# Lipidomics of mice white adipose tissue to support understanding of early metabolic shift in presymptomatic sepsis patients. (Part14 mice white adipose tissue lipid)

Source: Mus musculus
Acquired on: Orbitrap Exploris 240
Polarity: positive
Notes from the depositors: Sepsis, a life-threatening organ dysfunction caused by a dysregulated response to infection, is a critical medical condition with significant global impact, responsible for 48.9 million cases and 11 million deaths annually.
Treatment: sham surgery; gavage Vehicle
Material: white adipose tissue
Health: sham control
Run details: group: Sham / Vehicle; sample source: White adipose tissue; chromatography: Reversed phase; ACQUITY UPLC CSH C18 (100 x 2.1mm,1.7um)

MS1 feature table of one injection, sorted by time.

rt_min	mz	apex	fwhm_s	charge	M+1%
15.32	820.737	9.7e5	8	1	59
15.32	866.763	7.2e5	6	1	60
15.33	854.723	4.1e6	5	1	57
15.33	882.754	7.4e5	6	1	58
15.35	910.786	1.4e6	5	1	70
15.35	859.680	1.4e6	5	1	69
15.35	875.653	9.8e5	5	1	54
15.35	896.771	8.1e5	5	1	67
15.36	776.713	3.1e6	8	1	55
15.36	755.595	2.7e6	8	1	49
15.36	762.697	2.6e6	8	1	53
15.36	796.683	1.0e6	4	-	-
15.37	770.668	2.7e6	6	1	59
15.37	775.621	1.8e6	5	1	51
15.37	791.597	8.8e5	5	1	48
15.38	812.710	8.8e5	8	1	46
15.40	834.699	1.3e6	4	1	61
15.40	839.655	8.3e5	4	1	56
15.40	846.754	8.0e5	5	1	56
15.41	790.691	2.0e6	6	1	56
15.41	1129.317	1.4e6	3	1	95
15.41	878.256	1.2e6	3	2	163
15.41	1128.316	1.1e6	3	-	-
15.41	795.648	1.0e6	5	1	36
15.41	789.638	8.7e5	10	1	54
15.41	1366.404	8.1e5	3	1	106
15.43	725.606	1.0e6	8	1	55
15.44	720.650	1.7e6	7	1	54
15.44	784.682	1.7e6	9	1	64
15.44	694.635	1.6e6	5	1	44
15.44	761.685	1.5e6	8	-	-
15.44	670.635	7.7e5	4	1	39
15.44	675.591	7.4e5	4	1	49
15.45	722.666	4.8e6	7	1	48
15.45	727.621	2.5e6	8	1	51
15.45	1469.022	1.2e6	5	1	85
15.46	816.707	3.2e6	4	1	62
15.46	821.663	1.1e6	5	1	43
15.47	822.711	2.2e6	4	1	69
15.47	696.650	1.0e6	10	1	46
15.47	701.605	9.5e5	11	1	42
15.48	748.681	1.6e6	11	1	55
15.48	796.684	9.3e5	7	1	65
15.48	777.638	7.9e5	5	1	56
15.52	778.729	1.8e6	8	1	56
15.52	1230.420	1.3e6	3	1	105
15.52	836.714	1.2e6	7	1	54
15.52	743.595	7.4e5	8	1	53
15.53	753.637	1.0e6	9	-	-
15.53	842.722	9.1e5	7	1	61
15.55	810.698	6.7e6	4	1	58
15.55	815.653	4.4e6	4	1	55
15.55	831.627	2.3e6	4	1	58
15.55	866.760	1.6e6	4	1	56
15.55	852.745	1.5e6	4	1	60
15.55	838.727	1.4e6	5	1	60
15.57	915.265	2.2e6	4	2	161
15.57	873.694	8.6e5	5	1	55
15.58	778.691	2.4e6	4	1	51
15.58	868.737	2.0e6	5	1	61
15.58	834.754	1.1e6	5	1	55
15.58	783.649	1.0e6	5	1	54
15.59	804.707	2.2e6	5	1	60
15.59	809.663	9.8e5	5	1	34
15.59	860.770	9.2e5	5	1	63
15.59	910.787	7.8e5	5	1	69
15.61	734.666	6.2e6	4	1	50
15.61	739.621	4.1e6	4	1	50
15.61	776.712	1.5e6	4	1	58
15.61	816.745	1.4e6	12	1	54
15.61	755.596	1.4e6	4	1	48
15.61	774.695	1.1e6	11	1	53
15.61	802.729	1.1e6	10	1	52
15.61	1419.006	1.1e6	6	1	80
15.61	791.732	1.1e6	5	-	-
15.61	854.720	9.8e5	4	1	55
15.62	894.754	4.9e6	4	1	65
15.62	760.682	4.1e6	9	1	55
15.62	765.637	2.2e6	9	1	58
15.62	899.710	1.9e6	4	1	59
15.62	950.817	1.4e6	4	1	76
15.62	915.684	9.9e5	4	1	64
15.62	936.802	9.0e5	3	1	73
15.62	922.786	8.9e5	4	1	57
15.62	781.613	8.0e5	10	1	62
15.64	830.722	3.5e6	4	1	57
15.64	1445.022	1.6e6	5	1	81
15.64	886.785	1.5e6	5	1	63
15.64	835.679	1.5e6	4	1	43
15.64	1203.334	9.4e5	3	1	110
15.64	872.771	7.9e5	4	1	65
15.65	856.738	4.6e6	4	1	62
15.65	912.802	1.9e6	4	1	66
15.65	861.695	1.9e6	4	1	60
15.65	898.786	1.1e6	4	1	66
15.65	877.668	1.1e6	4	1	57
15.65	884.769	9.1e5	7	1	54
15.65	1202.334	7.3e5	3	-	-
15.66	812.713	2.5e6	4	1	58
15.66	1471.037	1.8e6	5	1	83
